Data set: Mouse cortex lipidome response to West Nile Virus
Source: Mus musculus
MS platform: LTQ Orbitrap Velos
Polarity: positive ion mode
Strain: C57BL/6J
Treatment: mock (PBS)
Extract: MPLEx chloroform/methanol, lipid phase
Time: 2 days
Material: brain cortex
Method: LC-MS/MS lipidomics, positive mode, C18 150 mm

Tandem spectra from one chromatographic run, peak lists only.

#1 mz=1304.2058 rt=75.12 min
mz,intensity
1287.474,100
1245.342,55
1289.429,35
1288.662,28
1270.629,24
1271.576,23
1227.522,20
1243.719,17
1251.245,15
1286.498,15
1256.512,13
1247.228,11
1077.188,11
409.361,10

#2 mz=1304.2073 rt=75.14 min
mz,intensity
1286.491,100
1270.528,69
1216.284,33
1268.263,28
1285.487,23
1008.304,23
753.590,16
1258.398,16
727.705,13
1050.472,12
1241.507,12
685.383,10
1256.342,10
1276.495,10

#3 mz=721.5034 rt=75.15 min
mz,intensity
184.073,100
453.919,7
109.100,7
255.925,5
350.776,5
336.960,5
187.794,5
203.172,5
199.121,4
104.895,4

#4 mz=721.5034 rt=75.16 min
mz,intensity
703.774,100
623.555,47
580.662,42
702.905,38
397.317,33
661.674,32
619.214,32
679.546,27
545.632,19
487.222,19
267.192,18
649.440,17
184.148,17
616.639,17

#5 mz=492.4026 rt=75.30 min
mz,intensity
447.326,100
474.248,16
434.423,7
475.347,5
446.433,5
432.301,4
289.200,3
404.669,2

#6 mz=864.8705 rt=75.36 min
mz,intensity
807.718,100
683.495,60
480.664,57
395.474,56
508.557,49
535.638,47
479.554,47
521.973,38
507.527,36
536.842,30
522.618,29
806.645,28
396.456,26
736.682,23

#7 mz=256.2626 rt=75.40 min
mz,intensity
256.260,100
238.156,52
239.173,18
196.218,15
198.135,8
214.047,4
156.167,3
247.269,3
172.059,3
184.083,3
179.930,2
228.139,2
170.125,2
212.055,2

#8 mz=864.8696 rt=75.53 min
mz,intensity
723.696,100
846.772,96
777.799,70
847.787,59
805.432,52
679.716,50
802.830,47
782.684,45
735.813,40
820.677,40
507.687,34
766.098,33
724.537,33
768.202,30

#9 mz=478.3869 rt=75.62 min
mz,intensity
460.345,100
478.385,67
461.270,43
420.157,18
433.307,17
442.440,15
397.385,13
348.252,12
418.231,9
462.057,8
393.258,8
391.116,7
337.398,6
419.355,5

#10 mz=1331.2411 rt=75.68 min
mz,intensity
1314.367,100
1273.715,80
1166.490,69
1313.212,66
1092.414,61
1315.444,61
753.589,54
1271.872,47
816.406,41
341.775,35
709.798,32
1268.248,30
1305.522,29
395.306,26

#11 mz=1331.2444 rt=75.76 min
mz,intensity
1316.283,100
1315.339,23
1160.002,7
1166.195,4
696.900,4
1273.850,4
819.824,3
373.349,3
1077.929,3
348.419,3
779.732,3
288.290,3
476.528,3
407.416,3

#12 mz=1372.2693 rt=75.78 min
mz,intensity
1354.766,100
1355.557,76
1241.723,61
1305.340,51
1260.409,43
1284.806,36
560.520,34
1312.492,30
1356.538,27
1346.734,26
1331.755,26
1320.152,25
734.878,21
854.053,20

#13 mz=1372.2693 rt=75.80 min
mz,intensity
1355.708,100
1353.708,73
924.092,49
1070.757,46
1305.306,43
1354.554,42
1310.045,38
1317.135,36
1202.383,34
1267.951,33
1238.360,32
1318.622,31
1312.360,30
1142.806,27

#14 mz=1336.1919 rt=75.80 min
mz,intensity
1336.197,100
1298.181,42
1183.504,25
1128.744,24
1262.477,23
664.492,20
510.988,20
964.367,20
1222.596,19
274.116,19
663.789,19
202.810,19
457.289,18
393.972,18

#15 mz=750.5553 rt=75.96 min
mz,intensity
390.348,100
609.576,100
732.673,46
364.281,44
365.276,37
387.263,34
366.284,28
361.232,23
386.333,18
733.608,17
707.588,15
691.297,14
731.723,13
690.087,12

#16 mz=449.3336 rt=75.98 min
mz,intensity
431.322,100
432.407,28
389.309,25
291.142,24
290.270,22
391.368,19
347.171,17
361.140,12
141.165,10
364.906,10
309.241,8
440.662,8
362.199,7
142.054,7

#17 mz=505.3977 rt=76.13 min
mz,intensity
487.457,100
488.446,35
445.325,22
478.401,21
447.516,19
470.007,19
473.499,18
496.876,17
431.247,12
429.359,10
357.297,8
417.316,8
420.885,8
392.060,8

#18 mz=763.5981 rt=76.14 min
mz,intensity
184.073,100
623.500,30
185.076,28
102.127,13
186.077,12
95.085,4
91.054,3
109.101,3
119.085,3
124.999,3
131.085,2
117.069,2
145.102,2

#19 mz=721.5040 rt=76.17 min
mz,intensity
184.073,100
185.077,12
219.205,5
235.186,5
106.887,5
455.028,5
578.815,5
222.922,5
228.124,5
97.101,5
258.090,4
297.800,4
509.606,4
423.245,4

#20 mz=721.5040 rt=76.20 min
mz,intensity
661.696,100
703.698,85
663.567,62
704.713,54
580.606,48
578.607,39
184.076,38
255.071,31
694.149,30
703.017,28
477.267,24
578.006,23
552.669,23
533.447,22

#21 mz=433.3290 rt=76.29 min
mz,intensity
98.984,100
210.949,30
208.952,23
320.918,6
322.916,4
212.947,4

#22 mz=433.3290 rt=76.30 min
mz,intensity
320.882,100
322.882,64
318.912,17
415.353,11
210.949,9
208.892,7
321.811,4
99.098,3
416.318,3
289.189,3

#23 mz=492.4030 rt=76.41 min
mz,intensity
447.365,100
474.461,21
446.711,14
434.309,10
475.459,9
432.401,5
456.396,4
433.320,4
464.307,4
483.496,3
270.275,3
324.291,2
307.159,2
429.301,2

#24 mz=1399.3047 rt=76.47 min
mz,intensity
1383.411,100
1382.448,14
1227.299,10
1370.842,9
1147.179,8
1226.672,7
1330.752,7
1165.021,7
1381.770,7
1337.616,7
413.428,6
1349.412,6
885.923,6
1097.268,5

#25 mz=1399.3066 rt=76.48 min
mz,intensity
1342.481,100
1381.566,97
1363.175,65
681.759,63
1389.500,52
1384.884,51
331.276,48
1044.495,41
1330.583,40
475.473,39
653.673,29
1146.159,25
1382.609,24
906.241,19

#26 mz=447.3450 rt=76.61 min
mz,intensity
289.057,100
141.151,57
307.234,20
429.443,4
387.072,3
166.934,2

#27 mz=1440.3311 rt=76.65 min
mz,intensity
1423.757,100
1388.951,85
866.783,78
1179.382,73
1423.005,61
992.125,56
1034.203,41
428.372,37
1194.226,35
1352.354,34
1295.021,34
1303.609,32
1395.533,30
1385.722,29

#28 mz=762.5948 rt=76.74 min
mz,intensity
184.016,100
184.983,10
745.773,9
577.661,7
744.485,6
378.283,5
621.555,4
186.089,4
719.631,3

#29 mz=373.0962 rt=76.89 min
mz,intensity
287.006,100
357.066,54
273.975,52
315.002,35
228.901,24
285.009,23
187.096,12
286.008,11
297.978,9
268.995,8
345.831,6
106.867,6
182.934,5
135.935,5

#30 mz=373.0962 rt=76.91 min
mz,intensity
357.167,100
315.071,35
187.125,23
355.314,21
227.197,18
356.088,16
284.290,14
168.080,13
314.070,12
277.695,11
242.249,9
330.178,8
135.096,8
169.043,8

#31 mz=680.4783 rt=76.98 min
mz,intensity
662.736,100
624.502,55
663.639,40
623.430,25
534.484,21
646.488,15
473.473,14
622.309,14
548.593,13
311.322,13
573.878,13
671.243,12
485.098,12
327.259,11

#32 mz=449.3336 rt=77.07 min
mz,intensity
431.455,100
290.240,42
291.155,31
432.487,25
289.190,23
391.329,20
389.327,19
361.204,17
237.125,16
390.297,12
440.928,12
365.057,12
309.286,12
413.369,12

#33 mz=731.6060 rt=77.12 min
mz,intensity
183.975,100
713.752,37
392.449,19
393.407,12
671.502,11
714.618,11
713.041,6
673.503,6
365.300,6
340.302,5
471.378,4
309.288,4
646.249,4
633.633,4

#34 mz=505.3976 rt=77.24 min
mz,intensity
487.430,100
447.292,23
488.323,19
391.465,11
411.344,11
417.398,11
469.503,11
478.297,10
445.260,10
428.285,7
431.389,7
448.336,7
496.986,7
486.457,7

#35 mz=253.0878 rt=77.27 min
mz,intensity
235.234,100
211.014,83
193.095,54
195.175,24
175.208,22
165.181,10
197.246,9
151.144,8
217.181,7
169.195,6
59.034,6
123.132,6
156.204,5
226.276,5

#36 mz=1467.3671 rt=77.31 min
mz,intensity
1451.484,100
1450.458,49
421.450,14
871.478,14
449.350,13
679.787,13
1452.268,12
714.581,12
1091.161,11
1356.490,11
734.613,10
1241.506,10
1201.069,10
1245.222,10

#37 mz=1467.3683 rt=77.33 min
mz,intensity
1449.501,100
1450.679,72
781.685,42
917.896,37
1417.598,33
1079.888,25
1322.282,22
890.118,21
1275.151,20
1430.652,19
617.604,17
854.667,16
1411.898,13
954.100,12

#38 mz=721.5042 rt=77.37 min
mz,intensity
184.073,100
185.076,11
686.009,6
708.581,5
217.922,4
717.672,4
462.520,4
279.214,4

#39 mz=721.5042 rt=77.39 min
mz,intensity
703.866,100
703.144,47
623.597,41
184.098,34
704.611,32
663.557,31
661.457,31
580.641,23
647.631,21
645.649,17
589.563,16
552.655,15
437.499,15
675.627,15

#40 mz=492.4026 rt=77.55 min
mz,intensity
447.288,100
474.543,15
432.342,6
473.797,3
475.372,3
483.999,3
270.223,3
448.651,3
434.266,3
447.913,3
450.874,2

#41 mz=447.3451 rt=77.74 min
mz,intensity
289.099,100
141.061,72
307.194,32
85.088,14
99.074,10
429.412,9
288.275,7
148.966,5
431.207,3
403.192,3
419.346,3
411.256,3

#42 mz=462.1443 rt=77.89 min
mz,intensity
445.165,100
444.374,55
402.147,23
377.103,14
426.332,13
378.672,12
400.369,12
419.140,11
403.279,9
399.366,9
404.413,8
433.994,7
384.341,7
178.094,6

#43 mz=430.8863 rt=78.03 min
mz,intensity
320.890,100
318.924,52
208.888,10
210.975,5
412.358,4
413.291,3
343.128,3

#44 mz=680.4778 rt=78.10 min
mz,intensity
662.385,100
624.521,60
663.442,43
671.156,43
620.453,26
622.273,20
564.711,19
606.452,18
536.425,15
590.951,15
486.249,15
648.337,14
592.349,13
409.222,13

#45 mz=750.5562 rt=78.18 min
mz,intensity
390.341,100
609.585,75
732.629,70
707.625,58
364.261,53
365.335,37
361.307,37
387.414,26
386.252,24
366.323,18
731.772,17
690.507,13
665.252,13
692.493,12

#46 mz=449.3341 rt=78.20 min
mz,intensity
431.369,100
389.077,45
291.204,42
309.024,38
364.881,35
391.266,28
290.358,25
407.385,23
432.246,22
389.925,22
405.391,21
361.313,20
347.342,18
413.433,18

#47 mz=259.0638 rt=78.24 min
mz,intensity
241.216,100
199.114,98
231.066,66
242.242,60
240.297,42
213.163,41
175.146,37
157.149,36
185.057,32
227.214,28
163.020,25
217.083,24
164.154,24
128.980,18

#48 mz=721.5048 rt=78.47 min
mz,intensity
580.564,100
702.959,96
184.110,86
703.751,78
623.552,71
661.505,63
325.103,51
551.774,51
595.516,50
636.367,44
645.406,38
255.222,32
647.353,29
357.231,29

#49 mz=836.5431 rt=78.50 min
mz,intensity
651.719,100
777.776,24
552.277,13
776.570,12
749.547,11
487.280,7
530.223,7
653.524,6
738.750,6
793.607,5
184.044,4
564.064,4
819.061,4
802.378,4

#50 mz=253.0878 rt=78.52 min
mz,intensity
211.087,100
235.198,92
193.023,55
195.146,42
217.140,26
175.076,23
150.991,22
197.166,14
236.240,13
207.242,12
165.182,11
141.009,11
157.116,11
123.064,11

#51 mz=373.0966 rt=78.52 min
mz,intensity
273.975,100
315.002,87
287.006,62
357.066,47
228.901,31
297.975,24
285.009,16
187.096,15
283.262,10
286.010,9
256.948,9
229.904,7
316.015,5
274.959,5

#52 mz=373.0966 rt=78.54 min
mz,intensity
315.153,100
355.360,53
187.050,53
283.218,46
193.188,25
270.050,20
221.269,19
309.795,17
311.289,17
181.030,15
357.109,12
169.016,10
356.119,10
302.013,9

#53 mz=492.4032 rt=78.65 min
mz,intensity
447.364,100
474.401,26
432.482,7
475.375,7
407.287,4
404.284,4
418.359,3
270.320,3
448.396,3
338.702,3
386.343,3
453.785,3
320.761,2
434.363,2

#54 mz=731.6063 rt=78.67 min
mz,intensity
184.061,100
713.723,45
393.385,21
392.466,21
713.036,15
671.524,9
655.243,8
673.636,7
364.284,6
543.461,6
601.209,6
714.651,5
339.217,5
443.178,5

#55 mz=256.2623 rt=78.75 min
mz,intensity
256.266,100
238.181,27
239.062,18
198.172,5
220.160,4
195.220,4
172.194,3
214.259,2
97.104,2
198.920,2
197.086,2
88.089,1
200.177,1
153.172,1

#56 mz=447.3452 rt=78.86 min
mz,intensity
289.123,100
141.126,52
307.134,19
429.403,15
99.130,9
431.171,5
387.279,4
149.007,4
389.288,3
430.370,3
363.166,3
405.431,3
403.317,3
327.142,3

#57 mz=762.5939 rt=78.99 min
mz,intensity
183.975,100
744.464,9
577.538,9
621.640,9
184.989,9
745.599,7
378.332,6
663.478,5
719.518,5
702.318,3
507.166,2
186.078,2
506.261,2

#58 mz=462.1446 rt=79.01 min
mz,intensity
445.139,100
444.328,45
377.028,19
402.395,18
443.397,12
403.823,12
401.493,11
399.286,10
348.288,9
416.275,9
289.224,9
387.231,9
373.953,8
141.006,7

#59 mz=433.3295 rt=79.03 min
mz,intensity
98.984,100
210.949,12
208.952,10

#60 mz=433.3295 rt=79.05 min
mz,intensity
320.871,100
322.878,86
318.885,18
210.854,16
208.900,8
415.260,8
416.244,6
323.777,4
275.135,4
289.133,4
345.077,3
321.865,3
359.012,2

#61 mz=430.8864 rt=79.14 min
mz,intensity
320.913,100
318.946,48
343.088,12
208.851,10
210.977,6
413.179,4
311.347,4
341.144,3
342.087,3

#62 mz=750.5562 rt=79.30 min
mz,intensity
390.372,100
707.613,62
609.689,53
365.351,44
732.628,36
364.249,36
652.567,22
692.107,14
706.490,13
366.346,12
708.354,12
731.755,12
665.225,12
387.268,11

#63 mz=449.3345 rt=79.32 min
mz,intensity
431.442,100
432.369,56
291.198,34
388.879,33
391.250,27
290.143,26
375.323,15
419.121,13
361.347,13
142.158,12
364.825,12
346.676,12
414.324,11
143.102,11

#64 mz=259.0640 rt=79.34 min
mz,intensity
241.229,100
199.163,86
231.175,85
213.149,73
214.915,56
203.206,40
242.203,38
189.043,32
156.877,30
217.070,26
177.075,22
99.013,16
173.994,12
121.002,11

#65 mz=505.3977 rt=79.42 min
mz,intensity
505.401,100
487.448,58
447.269,20
445.322,19
431.225,15
488.433,11
478.424,11
496.861,9
469.465,9
417.445,8
429.288,7
444.346,5
341.177,5
462.231,5

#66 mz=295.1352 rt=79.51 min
mz,intensity
277.133,100
235.136,26
259.241,13
278.078,10
207.156,9
237.162,8
249.196,8
253.300,8
267.296,7
179.135,6
171.060,5
211.166,5
138.949,5
123.138,4

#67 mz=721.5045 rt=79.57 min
mz,intensity
721.501,100
703.303,19
184.065,14
636.151,10
661.795,9
661.049,7
533.339,7
704.538,7
419.433,6
623.623,5
274.963,5
577.548,5
643.659,5
591.321,4

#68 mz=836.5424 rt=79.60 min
mz,intensity
651.605,100
552.369,38
776.527,22
777.724,20
793.637,18
738.715,15
749.708,13
508.479,13
695.642,12
653.839,9
530.469,8
819.689,8
818.498,7
599.337,7

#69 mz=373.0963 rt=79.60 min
mz,intensity
273.975,100
315.002,52
287.006,46
228.901,26
297.975,26
357.066,19
256.949,16
274.960,9
286.009,7
285.009,7
111.044,5
187.095,5
316.012,5
283.260,4

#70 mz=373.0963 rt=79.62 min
mz,intensity
315.052,100
283.162,37
187.142,31
354.993,24
314.018,16
191.176,13
357.114,13
307.360,10
262.897,9
247.274,9
345.349,8
229.003,8
255.178,8
102.983,7

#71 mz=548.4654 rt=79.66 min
mz,intensity
530.559,100
264.273,66
475.410,35
531.550,30
539.935,28
341.318,21
488.425,16
305.156,15
463.148,12
282.288,11
489.253,10
518.701,10
490.333,9
505.336,9

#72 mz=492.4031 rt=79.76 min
mz,intensity
447.371,100
474.358,16
475.478,9
432.291,6
407.200,6
456.123,5
434.199,5
433.328,4
270.232,4
418.273,3
457.543,2
438.484,2

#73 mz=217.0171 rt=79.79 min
mz,intensity
199.142,100
173.013,86
157.111,85
155.093,27
174.206,22
129.035,18
159.022,16
189.183,16
142.090,13
133.089,13
199.981,9
158.019,8
87.094,6
174.890,2

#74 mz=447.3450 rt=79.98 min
mz,intensity
289.035,100
141.022,68
307.198,24
429.289,11
85.103,9
431.193,6
287.880,6
149.004,5
430.291,3
403.400,3
389.264,3
284.769,2

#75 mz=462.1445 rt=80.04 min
mz,intensity
445.275,100
444.445,62
443.417,42
178.061,18
402.293,16
401.303,14
363.255,12
374.356,9
399.119,8
404.221,8
388.261,7
377.244,7
162.042,7
232.192,6

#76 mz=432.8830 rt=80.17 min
mz,intensity
320.902,100
322.910,65
415.358,15
318.973,8
208.938,6
210.985,6
345.280,3
416.321,2

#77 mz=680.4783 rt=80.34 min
mz,intensity
662.632,100
624.521,38
663.602,36
661.916,18
636.532,17
606.439,16
645.563,16
579.334,15
621.845,13
620.421,11
535.463,11
554.267,11
546.740,11
622.493,11

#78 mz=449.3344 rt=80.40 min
mz,intensity
149.023,100
276.863,56
109.101,53
369.900,51
106.968,47
274.331,45

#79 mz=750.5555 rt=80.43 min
mz,intensity
609.656,100
390.329,91
707.554,63
732.709,44
731.983,33
364.260,29
361.325,18
652.725,18
651.617,17
718.933,15
387.377,15
587.856,14
604.212,11
705.707,11

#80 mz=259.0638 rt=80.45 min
mz,intensity
241.207,100
157.085,50
214.988,49
199.132,39
231.236,38
159.163,29
185.170,28
135.071,25
175.113,16
223.017,15
212.203,15
123.035,15
216.189,13
125.122,12

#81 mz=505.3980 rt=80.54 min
mz,intensity
487.400,100
445.363,48
447.268,42
417.354,24
488.515,22
431.318,21
496.782,18
469.365,18
463.277,16
420.515,13
461.447,11
387.285,11
446.201,11
321.323,9

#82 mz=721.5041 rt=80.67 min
mz,intensity
184.073,100
260.136,6
350.811,6
509.225,6
97.942,5
538.528,5
413.911,5
113.895,5
281.898,5
130.980,5
102.904,5
402.446,5

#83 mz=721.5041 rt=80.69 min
mz,intensity
661.528,100
580.851,55
635.699,55
703.706,48
702.683,48
647.400,40
597.272,39
606.944,37
662.206,34
574.903,33
595.668,32
636.496,32
517.480,31
591.303,30

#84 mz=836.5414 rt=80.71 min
mz,intensity
651.586,100
552.312,28
777.596,24
793.794,17
749.595,16
653.859,9
487.243,8
748.641,6
508.528,6
738.730,5
818.746,5
695.481,4
754.663,4
518.494,4

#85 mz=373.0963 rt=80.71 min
mz,intensity
273.975,100
315.002,55
287.006,43
228.901,27
297.975,21
357.066,19
256.949,15
285.009,12
274.960,9
283.262,8
187.096,6
316.014,6
286.009,6
291.986,5

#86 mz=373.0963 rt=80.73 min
mz,intensity
315.123,100
187.127,27
332.290,24
259.267,20
357.181,16
283.285,14
324.362,14
199.009,12
285.023,12
280.196,11
241.065,11
338.668,11
208.930,9
227.039,8

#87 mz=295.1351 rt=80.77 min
mz,intensity
277.167,100
207.129,22
237.132,21
235.206,20
278.266,13
249.305,11
259.284,11
253.147,9
295.133,9
221.103,7
193.192,6
195.242,5
123.104,5
179.043,4

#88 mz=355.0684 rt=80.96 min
mz,intensity
267.000,100
285.062,7
337.290,4
339.125,4
268.003,3
103.109,3
175.097,3
336.375,2

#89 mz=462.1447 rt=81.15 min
mz,intensity
445.269,100
443.447,27
373.456,22
419.374,21
377.273,18
290.256,15
388.224,13
417.387,12
178.025,11
400.390,11
375.966,10
431.278,10
434.318,9
403.762,9

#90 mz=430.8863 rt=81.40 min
mz,intensity
320.879,100
318.853,52
343.019,12
208.845,10
311.276,7
210.884,4
342.164,4
413.252,4
412.331,3
340.943,2
371.307,2

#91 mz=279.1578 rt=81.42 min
mz,intensity
261.140,100
220.860,50
145.098,40
262.258,37
243.090,33
223.033,27
248.948,24
167.094,21
125.136,15
